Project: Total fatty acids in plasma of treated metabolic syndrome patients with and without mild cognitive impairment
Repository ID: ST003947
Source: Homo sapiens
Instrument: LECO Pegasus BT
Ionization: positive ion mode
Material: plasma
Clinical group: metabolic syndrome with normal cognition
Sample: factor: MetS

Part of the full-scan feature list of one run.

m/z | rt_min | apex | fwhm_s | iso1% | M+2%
74.015 | 8.36 | 1.2e2 | 337 | - | -
67.054 | 13.65 | 1.2e4 | 43 | - | -
74.015 | 18.42 | 1.7e2 | 110 | - | -
79.054 | 18.92 | 8.0e3 | 37 | - | -
